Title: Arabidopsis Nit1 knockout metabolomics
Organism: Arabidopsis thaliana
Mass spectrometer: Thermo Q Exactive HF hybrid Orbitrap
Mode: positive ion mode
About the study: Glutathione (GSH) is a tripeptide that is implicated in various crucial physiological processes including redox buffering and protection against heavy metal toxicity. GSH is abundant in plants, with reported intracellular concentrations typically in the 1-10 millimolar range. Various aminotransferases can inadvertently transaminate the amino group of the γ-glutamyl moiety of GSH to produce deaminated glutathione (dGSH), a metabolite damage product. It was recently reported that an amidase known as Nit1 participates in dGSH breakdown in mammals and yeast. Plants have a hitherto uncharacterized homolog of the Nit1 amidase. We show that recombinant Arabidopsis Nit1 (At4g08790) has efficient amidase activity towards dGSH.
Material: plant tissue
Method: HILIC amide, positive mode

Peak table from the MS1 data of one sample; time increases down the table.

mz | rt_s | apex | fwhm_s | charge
152.1071 | 82 | 1.5e6 | 2 | -
219.0766 | 82 | 1.5e6 | 2 | -
267.0999 | 82 | 1.3e6 | 1 | -
132.1020 | 82 | 1.3e6 | 2 | -
107.0856 | 82 | 1.1e6 | 2 | -
130.0864 | 82 | 1.1e6 | 2 | -
226.0841 | 82 | 9.4e5 | 1 | -
156.1021 | 82 | 5.8e6 | 2 | -
321.1483 | 82 | 4.1e6 | 2 | -
174.1127 | 82 | 3.5e6 | 2 | 1
191.0852 | 82 | 2.7e6 | 1 | -
266.0341 | 82 | 2.2e6 | 1 | -
116.0707 | 82 | 2.0e6 | 4 | -
212.0234 | 82 | 1.5e6 | 2 | -
128.1071 | 82 | 1.4e6 | 2 | -
111.0554 | 82 | 1.2e6 | 2 | -
139.0755 | 82 | 1.1e6 | 2 | -
122.0965 | 82 | 9.2e5 | 14 | -
130.0500 | 83 | 4.5e6 | 2 | 1
159.1130 | 83 | 2.1e6 | 2 | -
101.0792 | 83 | 1.4e6 | 2 | -
112.0394 | 83 | 1.2e6 | 2 | -
137.0599 | 83 | 1.1e6 | 3 | -
60.0447 | 83 | 1.0e6 | 2 | -
610.2137 | 83 | 5.5e6 | 2 | 1
760.5130 | 83 | 5.3e6 | 2 | 1
571.4728 | 83 | 4.8e6 | 2 | 1
573.4885 | 83 | 4.3e6 | 2 | 1
762.5279 | 83 | 4.1e6 | 2 | 1
188.0919 | 83 | 3.7e6 | 2 | -
229.0710 | 83 | 2.6e6 | 2 | -
192.0769 | 83 | 2.4e6 | 2 | -
575.5043 | 83 | 2.0e6 | 2 | 1
579.5353 | 83 | 1.9e6 | 3 | 1
264.1081 | 83 | 1.9e6 | 2 | -
764.5431 | 83 | 1.6e6 | 2 | 1
593.1870 | 83 | 1.4e6 | 2 | 1
194.0671 | 83 | 1.3e6 | 2 | -
743.4868 | 83 | 1.2e6 | 2 | 1
745.5018 | 83 | 1.1e6 | 2 | 1
256.1757 | 83 | 7.5e6 | 2 | 1
84.0445 | 83 | 6.0e6 | 2 | 1
207.0654 | 83 | 3.8e6 | 3 | 1
212.1495 | 83 | 3.1e6 | 2 | -
549.4884 | 83 | 2.1e6 | 2 | 1
351.1078 | 83 | 1.2e6 | 2 | -
738.5294 | 83 | 9.6e5 | 2 | 1
300.2020 | 84 | 7.9e6 | 2 | 1
144.9823 | 84 | 4.7e6 | 10 | -
374.1449 | 84 | 1.9e6 | 3 | 1
283.1753 | 84 | 1.9e6 | 2 | -
344.2283 | 84 | 7.3e6 | 2 | 1
354.0680 | 84 | 2.7e6 | 2 | 1
130.1592 | 84 | 2.3e6 | 30 | -
524.1767 | 84 | 1.1e6 | 2 | 1
92.0370 | 84 | 9.8e5 | 3 | -
164.0741 | 85 | 1.2e6 | 2 | -
102.1279 | 85 | 5.0e6 | 13 | -
279.1376 | 85 | 4.6e6 | 2 | 1
388.2545 | 85 | 4.3e6 | 3 | 1
149.0745 | 85 | 3.5e6 | 2 | 1
125.0711 | 85 | 2.9e6 | 2 | 1
111.0554 | 85 | 1.4e6 | 2 | -
261.1270 | 85 | 1.2e6 | 2 | -
259.0483 | 85 | 1.0e6 | 2 | 1
176.0707 | 85 | 9.7e5 | 2 | -
89.0710 | 86 | 4.3e6 | 2 | 1
432.2807 | 86 | 2.0e6 | 3 | 1
128.0707 | 86 | 1.1e6 | 2 | 1
168.1232 | 87 | 5.3e6 | 2 | 1
229.0377 | 87 | 1.8e6 | 3 | 1
146.0604 | 87 | 1.7e6 | 6 | 1
213.0639 | 87 | 1.3e6 | 3 | 1
189.0526 | 87 | 1.1e6 | 2 | -
312.3629 | 87 | 1.0e6 | 2 | 1
181.0974 | 87 | 1.7e6 | 3 | 1
476.3072 | 87 | 1.0e6 | 4 | 1
88.0758 | 88 | 4.0e6 | 7 | -
118.0653 | 89 | 1.8e6 | 4 | -
61.0399 | 89 | 1.2e6 | 8 | -
252.0184 | 90 | 2.1e6 | 5 | 1
118.0864 | 90 | 2.2e6 | 3 | 1
203.1103 | 91 | 2.6e6 | 4 | 1
124.0589 | 92 | 1.9e6 | 1 | -
118.0653 | 92 | 1.9e6 | 7 | -
410.1307 | 93 | 1.3e6 | 5 | 1
88.0758 | 94 | 3.8e6 | 4 | -
102.0374 | 94 | 4.7e6 | 2 | 1
146.9805 | 96 | 4.4e6 | 7 | -
103.9556 | 97 | 1.2e6 | 1 | -
191.0816 | 97 | 5.1e6 | 3 | 1
116.0707 | 97 | 1.9e6 | 11 | -
174.1127 | 97 | 1.7e6 | 4 | 1
103.9556 | 97 | 3.1e6 | 3 | -
195.1229 | 97 | 1.4e6 | 7 | 1
123.9645 | 97 | 9.5e5 | 3 | -
121.9663 | 98 | 2.0e6 | 4 | -
126.0551 | 98 | 1.8e6 | 6 | 1
104.0707 | 98 | 1.8e6 | 1 | -
105.9538 | 98 | 1.3e6 | 3 | -
61.0399 | 98 | 1.2e6 | 6 | -
104.0707 | 99 | 3.1e6 | 2 | 1
88.0758 | 100 | 3.9e6 | 5 | -
151.0789 | 100 | 3.6e6 | 2 | 1
130.0500 | 100 | 1.6e6 | 8 | -
139.0503 | 101 | 4.0e6 | 7 | 1
121.0398 | 101 | 2.2e6 | 6 | 1
123.0475 | 101 | 1.5e6 | 2 | -
322.0924 | 101 | 1.3e6 | 5 | 1
214.2530 | 103 | 6.7e6 | 3 | 1
96.0445 | 103 | 1.4e6 | 3 | 1
308.1244 | 103 | 1.1e6 | 3 | 1
290.0696 | 103 | 1.6e6 | 5 | 1
230.2481 | 103 | 9.5e5 | 3 | 1
238.0996 | 104 | 1.1e6 | 3 | 1
121.0398 | 105 | 1.4e6 | 3 | -
104.0707 | 105 | 1.2e6 | 8 | -
88.0758 | 106 | 3.8e6 | 13 | -
92.0370 | 108 | 1.2e6 | 6 | 1
829.2322 | 108 | 1.1e6 | 11 | 1
189.0945 | 108 | 1.0e6 | 3 | 1
146.0635 | 109 | 5.3e6 | 6 | -
387.2017 | 110 | 1.2e6 | 4 | 1
144.9823 | 111 | 3.0e6 | 4 | -
119.0527 | 114 | 1.7e6 | 3 | 1
303.1343 | 114 | 1.3e6 | 5 | 1
88.0758 | 115 | 3.7e6 | 2 | -
122.0966 | 115 | 4.8e6 | 4 | 1
122.0965 | 116 | 5.6e6 | 3 | 1
535.1816 | 116 | 4.4e6 | 8 | 1
808.3028 | 116 | 3.3e6 | 11 | 1
118.0652 | 116 | 2.2e6 | 1 | -
235.1807 | 116 | 1.2e6 | 3 | 1
92.0370 | 116 | 1.2e6 | 3 | -
282.1550 | 116 | 1.2e6 | 3 | 1
88.0758 | 117 | 3.7e6 | 2 | -
144.9823 | 117 | 6.2e6 | 6 | -
210.0974 | 117 | 3.6e6 | 3 | 1
91.0543 | 117 | 1.4e6 | 2 | -
168.0656 | 118 | 1.8e6 | 20 | -
263.1756 | 118 | 1.1e6 | 3 | 1
88.0758 | 119 | 3.6e6 | 6 | -
144.1748 | 119 | 2.1e6 | 3 | 1
464.2129 | 119 | 8.3e6 | 8 | 1
118.0652 | 119 | 5.2e6 | 5 | 1
201.1421 | 119 | 5.0e6 | 2 | 1
147.0441 | 119 | 4.6e6 | 5 | 1
102.1278 | 119 | 4.0e6 | 3 | -
91.0543 | 119 | 3.5e6 | 5 | 1
109.0432 | 119 | 3.4e6 | 6 | -
180.1020 | 119 | 2.5e6 | 3 | 1
109.0456 | 119 | 2.1e6 | 6 | -
419.1553 | 119 | 1.6e6 | 6 | 1
179.0702 | 119 | 1.2e6 | 3 | 1
598.2500 | 119 | 1.2e6 | 2 | 1
146.9804 | 120 | 3.5e6 | 5 | -
133.1012 | 120 | 2.2e6 | 2 | -
258.1055 | 120 | 1.2e6 | 7 | -
316.1392 | 120 | 1.0e6 | 5 | 1
118.0652 | 122 | 4.2e6 | 3 | -
179.0739 | 122 | 4.1e6 | 6 | 1
161.0632 | 122 | 3.9e6 | 5 | 1
137.0599 | 122 | 2.2e6 | 9 | 1
105.0336 | 122 | 1.7e6 | 6 | -
155.0703 | 123 | 5.3e6 | 6 | 1
127.1231 | 123 | 2.8e6 | 3 | 1
95.0492 | 123 | 1.5e6 | 7 | -
146.0602 | 125 | 2.2e6 | 4 | 1
207.0766 | 125 | 1.9e6 | 4 | -
225.0757 | 125 | 1.6e6 | 6 | 1
234.1524 | 125 | 1.0e6 | 2 | -
146.9804 | 125 | 5.7e6 | 6 | -
388.2334 | 125 | 1.5e6 | 6 | 1
92.0370 | 125 | 1.5e6 | 2 | -
160.0758 | 125 | 1.1e6 | 3 | -
183.0654 | 125 | 1.0e6 | 4 | -
170.1177 | 125 | 6.8e6 | 29 | -
369.1912 | 125 | 6.6e6 | 3 | 1
88.0758 | 125 | 3.9e6 | 5 | -
188.1283 | 125 | 3.2e6 | 31 | 1
86.0601 | 125 | 2.0e6 | 2 | -
376.1007 | 125 | 1.7e6 | 3 | 1
260.0590 | 125 | 1.2e6 | 3 | -
174.0551 | 125 | 1.2e6 | 3 | -
205.1226 | 125 | 1.0e6 | 3 | -
302.1600 | 126 | 6.9e6 | 4 | 1
392.0746 | 126 | 3.9e6 | 4 | 1
110.9934 | 126 | 9.8e5 | 6 | -
146.0812 | 126 | 2.2e6 | 4 | -
220.0818 | 126 | 2.0e6 | 5 | -
387.2017 | 127 | 7.0e6 | 6 | 1
165.1275 | 127 | 6.9e6 | 6 | 1
189.1275 | 127 | 5.1e6 | 6 | 1
425.1575 | 127 | 4.5e6 | 5 | 1
183.1382 | 127 | 3.9e6 | 6 | 1
107.0856 | 127 | 3.4e6 | 3 | 1
147.1169 | 127 | 3.1e6 | 6 | 1
149.0962 | 127 | 2.4e6 | 7 | 1
123.0805 | 127 | 2.2e6 | 7 | -
432.2595 | 127 | 2.1e6 | 6 | 1
167.1068 | 127 | 2.0e6 | 6 | 1
409.1835 | 127 | 1.8e6 | 5 | 1
105.0700 | 127 | 1.3e6 | 7 | -
123.0441 | 128 | 1.7e6 | 10 | -
127.0391 | 128 | 1.2e6 | 10 | -
205.0709 | 128 | 9.8e5 | 6 | -
285.0971 | 128 | 5.9e6 | 5 | 1
323.0530 | 128 | 1.3e6 | 6 | 1
180.0868 | 129 | 3.9e6 | 7 | 1
145.0496 | 129 | 1.8e6 | 6 | -
85.0285 | 129 | 1.4e6 | 6 | -
136.0618 | 129 | 3.7e6 | 2 | -
88.0758 | 129 | 3.5e6 | 2 | -
155.1543 | 129 | 2.2e6 | 3 | 1
192.1054 | 129 | 9.6e5 | 3 | 1
192.1465 | 130 | 3.7e6 | 6 | -
526.2651 | 130 | 2.2e6 | 6 | 1
393.1887 | 130 | 1.5e6 | 5 | 1
195.0622 | 130 | 1.3e6 | 3 | -
437.1212 | 130 | 1.2e6 | 5 | -
136.0619 | 130 | 7.6e6 | 3 | 1
409.1627 | 130 | 3.4e6 | 5 | 1
135.0805 | 130 | 1.8e6 | 5 | 1
121.1013 | 130 | 1.5e6 | 8 | -
101.0598 | 130 | 1.5e6 | 5 | -
438.0939 | 130 | 1.4e6 | 3 | 1
74.5239 | 130 | 1.2e6 | 4 | -
100.0759 | 131 | 7.6e6 | 3 | -
74.5225 | 131 | 2.2e6 | 4 | -
103.9556 | 131 | 1.5e6 | 7 | -
121.9663 | 131 | 1.3e6 | 7 | -
88.0758 | 131 | 3.8e6 | 2 | -
280.1393 | 131 | 2.5e6 | 5 | 1
149.1326 | 131 | 2.3e6 | 5 | 1
416.2646 | 131 | 1.8e6 | 4 | 1
245.1022 | 131 | 1.7e6 | 5 | 1
310.1321 | 131 | 1.4e6 | 5 | -
263.1128 | 131 | 1.2e6 | 5 | 1
404.1557 | 132 | 1.4e6 | 8 | 1
376.1968 | 132 | 2.0e6 | 6 | 1
360.1740 | 132 | 1.9e6 | 4 | 1
366.2126 | 134 | 5.0e6 | 7 | -
268.1393 | 134 | 2.2e6 | 3 | 1
197.1174 | 134 | 1.8e6 | 4 | -
187.1331 | 134 | 1.6e6 | 5 | 1
385.1859 | 134 | 1.3e6 | 12 | 1
74.0601 | 134 | 9.7e5 | 4 | -
169.1224 | 134 | 9.3e5 | 7 | -
88.0758 | 134 | 3.6e6 | 5 | -
319.1503 | 134 | 3.0e6 | 5 | 1
266.1601 | 134 | 1.1e6 | 4 | -
118.0652 | 136 | 2.1e6 | 3 | -
173.0711 | 137 | 6.7e6 | 4 | 1
206.0661 | 137 | 1.5e6 | 7 | -
175.1483 | 137 | 1.5e6 | 7 | 1
133.0522 | 137 | 9.3e5 | 2 | -
387.1290 | 137 | 9.1e5 | 8 | 1
288.1444 | 137 | 7.8e6 | 5 | -
282.1550 | 137 | 5.7e6 | 7 | 1
147.0951 | 137 | 1.9e6 | 3 | -
380.1816 | 137 | 1.0e6 | 4 | 1
309.0738 | 137 | 9.5e5 | 4 | -
156.0656 | 137 | 9.2e5 | 7 | -
316.2121 | 138 | 7.7e6 | 3 | 1
88.0758 | 138 | 3.4e6 | 4 | -
431.3926 | 139 | 6.1e6 | 4 | 1
91.0543 | 139 | 2.1e6 | 5 | -
239.1279 | 139 | 2.0e6 | 5 | 1
92.0370 | 139 | 1.2e6 | 4 | -
289.1477 | 139 | 1.0e6 | 4 | -
142.1228 | 139 | 9.9e5 | 23 | -
146.0635 | 139 | 5.6e6 | 67 | -
223.1330 | 139 | 4.8e6 | 5 | 1
418.2074 | 139 | 4.1e6 | 4 | 1
290.0695 | 139 | 3.1e6 | 8 | 1
184.0606 | 139 | 2.6e6 | 10 | 1
186.0762 | 139 | 2.4e6 | 6 | 1
163.0424 | 139 | 1.5e6 | 4 | -
371.1267 | 139 | 1.5e6 | 5 | 1
345.1448 | 139 | 1.3e6 | 4 | 1
205.1225 | 139 | 1.2e6 | 7 | 1
402.2126 | 139 | 1.1e6 | 7 | 1
122.0965 | 139 | 1.1e6 | 42 | -
401.1379 | 139 | 1.0e6 | 5 | 1
99.0441 | 139 | 9.7e5 | 5 | -
156.1020 | 139 | 9.3e5 | 30 | -
130.1591 | 140 | 6.6e6 | 5 | 1
243.0977 | 140 | 2.9e6 | 4 | 1
116.1435 | 140 | 1.5e6 | 2 | -
283.1213 | 141 | 3.2e6 | 5 | 1
121.0683 | 141 | 2.3e6 | 5 | -
118.0652 | 141 | 2.3e6 | 5 | -
321.0771 | 141 | 1.4e6 | 5 | -
170.0813 | 141 | 1.0e6 | 5 | -
207.1785 | 141 | 1.1e6 | 2 | -
88.0758 | 142 | 3.3e6 | 1 | -
300.1477 | 142 | 1.3e6 | 5 | 1
310.1652 | 143 | 3.7e6 | 2 | 1
403.3614 | 143 | 8.4e6 | 4 | 1
224.0767 | 143 | 5.4e6 | 21 | -
130.1591 | 143 | 4.1e6 | 6 | -
88.0758 | 143 | 3.5e6 | 7 | -
242.0872 | 143 | 2.6e6 | 21 | -
362.1448 | 143 | 1.8e6 | 6 | 1
183.0653 | 143 | 1.5e6 | 7 | -
535.1813 | 143 | 1.3e6 | 7 | 1
188.0919 | 143 | 1.3e6 | 11 | -
157.0973 | 143 | 1.0e6 | 14 | -
189.0395 | 143 | 9.9e5 | 22 | -
368.0836 | 145 | 3.5e6 | 5 | 1
118.0652 | 145 | 2.9e6 | 4 | -
266.1601 | 145 | 2.6e6 | 5 | 1
239.0916 | 146 | 7.6e6 | 7 | 1
388.2004 | 146 | 2.3e6 | 6 | -
316.1394 | 146 | 2.3e6 | 7 | -
147.0442 | 146 | 1.2e6 | 6 | -
284.1495 | 146 | 1.9e6 | 2 | 1
149.1366 | 147 | 2.0e6 | 3 | -
310.0239 | 147 | 9.8e5 | 9 | -
375.3300 | 148 | 8.4e6 | 3 | 1
381.1143 | 148 | 5.6e6 | 10 | 1
257.1022 | 148 | 3.0e6 | 9 | 1
116.0707 | 148 | 2.8e6 | 10 | -
328.0666 | 148 | 2.5e6 | 9 | 1
322.1864 | 148 | 1.7e6 | 6 | 1
109.0432 | 148 | 1.1e6 | 8 | -
254.1389 | 148 | 4.6e6 | 3 | 1
138.0551 | 148 | 9.6e5 | 6 | -
100.0759 | 149 | 6.5e6 | 3 | -
120.0445 | 149 | 2.1e6 | 5 | -
144.1385 | 149 | 1.7e6 | 5 | 1
164.0741 | 149 | 2.8e6 | 3 | 1
281.1597 | 149 | 1.8e6 | 4 | 1
137.0599 | 149 | 1.1e6 | 10 | -
431.3927 | 149 | 1.0e6 | 2 | -
298.1863 | 150 | 4.3e6 | 5 | 1
225.0754 | 150 | 9.4e5 | 7 | -
346.0772 | 150 | 4.8e6 | 10 | -
271.1654 | 150 | 4.1e6 | 18 | 1
116.0707 | 150 | 3.2e6 | 6 | -
302.1600 | 150 | 2.7e6 | 5 | -
101.0599 | 150 | 2.6e6 | 4 | -
221.1174 | 150 | 2.6e6 | 5 | 1
155.0703 | 150 | 1.9e6 | 7 | -
464.2130 | 150 | 1.3e6 | 8 | -
171.0765 | 150 | 1.2e6 | 10 | -
148.0471 | 150 | 1.2e6 | 3 | -
161.0446 | 150 | 1.1e6 | 11 | -
166.0576 | 150 | 9.5e5 | 3 | -
124.0871 | 150 | 9.8e5 | 21 | -
180.0868 | 151 | 5.9e6 | 5 | -
130.0500 | 151 | 5.5e6 | 19 | -
113.0234 | 151 | 1.8e6 | 4 | -
85.0285 | 151 | 1.6e6 | 7 | -
275.0764 | 151 | 1.5e6 | 5 | -
123.0441 | 151 | 1.3e6 | 8 | -
280.1393 | 151 | 1.2e6 | 8 | -
175.1483 | 151 | 1.1e6 | 5 | -
268.1393 | 151 | 9.5e5 | 9 | -
112.0394 | 151 | 9.1e5 | 12 | -
285.0971 | 152 | 2.7e6 | 8 | 1
403.3614 | 152 | 1.6e6 | 2 | -
425.1575 | 152 | 1.6e6 | 9 | -
369.1911 | 152 | 1.6e6 | 6 | -
136.0619 | 152 | 1.5e6 | 6 | -
123.0805 | 152 | 1.5e6 | 8 | -
342.2125 | 152 | 1.2e6 | 6 | 1
179.1432 | 152 | 1.2e6 | 6 | -
128.1434 | 152 | 7.5e6 | 3 | 1
203.1579 | 153 | 5.4e6 | 2 | 1
132.1020 | 153 | 2.2e6 | 3 | -
192.0656 | 153 | 6.6e6 | 9 | 1
119.0526 | 153 | 4.0e6 | 1 | -
234.1338 | 153 | 2.2e6 | 8 | -
127.0391 | 153 | 1.1e6 | 7 | -
458.2177 | 154 | 9.2e5 | 2 | 1
266.2441 | 154 | 1.7e6 | 2 | -
161.1108 | 154 | 5.6e6 | 2 | -
146.1177 | 154 | 3.7e6 | 2 | 1
165.1275 | 155 | 3.7e6 | 8 | 1
189.1275 | 155 | 2.8e6 | 8 | 1
183.1382 | 155 | 2.2e6 | 8 | -
107.0856 | 155 | 2.1e6 | 9 | -
147.1169 | 155 | 1.6e6 | 8 | -
375.3300 | 155 | 1.5e6 | 2 | -
149.0962 | 155 | 1.5e6 | 8 | -
167.1068 | 155 | 1.3e6 | 9 | -
133.1012 | 155 | 3.5e6 | 4 | -
224.1284 | 156 | 1.0e6 | 2 | -
139.1231 | 156 | 9.3e5 | 3 | -
237.1123 | 157 | 7.5e6 | 6 | 1
209.1538 | 157 | 7.0e6 | 5 | 1
371.2067 | 157 | 7.0e6 | 5 | 1
133.1012 | 157 | 5.7e6 | 3 | 1
359.1704 | 157 | 4.5e6 | 5 | 1
116.0707 | 157 | 3.5e6 | 2 | 1
137.0962 | 157 | 3.5e6 | 5 | 1
207.0767 | 157 | 2.5e6 | 4 | 1
442.1711 | 157 | 2.2e6 | 5 | 1
284.1131 | 157 | 2.0e6 | 5 | 1
